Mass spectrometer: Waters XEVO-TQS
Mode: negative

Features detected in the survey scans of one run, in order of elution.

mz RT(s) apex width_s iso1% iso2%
190.483 16 1.7e7 6 - -
78.990 16 1.2e7 16 - -
78.926 16 8.8e6 14 - -
79.183 16 8.3e6 12 - -
79.055 16 8.2e6 16 - -
78.734 16 7.0e6 16 - -
96.858 16 6.4e6 10 - -
97.050 16 4.7e6 16 - -
195.093 16 4.6e6 14 - -
96.730 16 4.5e6 14 - -
255.157 16 3.3e6 18 - -
135.090 18 3.0e7 6 - -
134.514 18 2.9e7 6 - -
134.450 18 2.5e7 6 - -
132.401 18 1.8e7 6 - -
136.755 18 1.7e7 6 - -
215.072 18 1.6e7 6 - -
137.011 18 1.5e7 6 - -
132.337 18 1.5e7 6 - -
136.691 18 1.5e7 6 - -
215.136 18 1.4e7 6 - -
136.883 18 1.4e7 6 - -
136.819 18 1.4e7 6 - -
137.204 18 1.3e7 6 - -
135.282 18 1.3e7 8 - -
137.139 18 1.3e7 6 - -
136.947 18 1.3e7 6 - -
136.563 18 1.3e7 6 - -
137.075 18 1.2e7 6 - -
136.627 18 1.2e7 6 - -
136.435 18 1.0e7 6 - -
136.499 18 9.9e6 6 - -
279.105 18 9.7e6 10 - -
310.928 18 8.9e6 14 - -
135.346 18 8.7e6 12 - -
136.371 18 7.9e6 8 - -
324.823 18 7.7e6 12 - -
311.184 18 7.7e6 16 - -
311.056 18 6.8e6 12 - -
324.951 18 5.9e6 14 - -
325.335 18 5.8e6 12 - -
288.710 18 5.7e6 8 - -
310.992 18 5.7e6 14 - -
288.966 18 5.5e6 8 - -
325.079 18 5.4e6 20 - -
219.106 18 5.4e6 14 - -
325.207 18 5.2e6 14 - -
311.248 18 5.1e6 14 - -
288.902 18 5.0e6 14 - -
311.312 18 4.6e6 16 - -
325.975 18 4.4e6 16 - -
325.719 18 4.4e6 20 - -
324.759 18 4.3e6 16 - -
366.761 20 1.5e7 8 - -
78.798 20 7.1e6 16 - -
310.864 20 7.0e6 12 - -
310.736 20 6.7e6 10 - -
337.180 20 6.6e6 16 - -
288.646 20 6.0e6 8 - -
325.143 20 5.2e6 12 - -
311.120 20 4.9e6 18 - -
324.887 20 4.5e6 27 - -
283.011 20 4.5e6 16 - -
234.987 20 3.5e6 12 - -
326.295 24 4.1e6 6 - -
325.655 24 4.0e6 8 - -
325.591 24 3.9e6 6 - -
154.238 24 3.2e6 8 - -
325.911 24 2.9e6 14 - -
243.503 24 2.8e6 8 - -
283.267 24 2.5e6 16 - -
325.527 24 2.4e6 16 - -
305.934 24 2.1e6 22 - -
255.349 24 1.5e6 33 - -
243.055 26 9.0e6 12 - -
243.439 26 5.0e6 14 - -
129.967 26 4.8e6 8 - -
232.938 26 2.2e6 18 - -
129.839 29 4.0e6 10 - -
130.095 29 2.8e6 8 - -
130.415 29 2.4e6 12 - -
136.179 29 2.0e6 18 - -
218.978 29 1.4e6 18 - -
335.067 29 1.4e6 27 - -
339.421 29 1.4e6 35 - -
281.986 29 1.2e6 8 - -
268.220 31 2.9e6 12 - -
268.091 31 2.7e6 12 - -
97.178 31 2.3e6 8 - -
267.835 31 2.1e6 14 - -
267.963 31 2.0e6 10 - -
235.115 31 1.6e6 31 - -
305.998 31 1.6e6 14 - -
133.489 31 1.3e6 16 - -
230.504 33 2.0e6 14 - -
255.221 33 1.8e6 22 - -
123.627 33 1.8e6 12 - -
135.474 33 1.7e6 20 - -
339.229 33 1.5e6 20 - -
232.425 33 1.3e6 16 - -
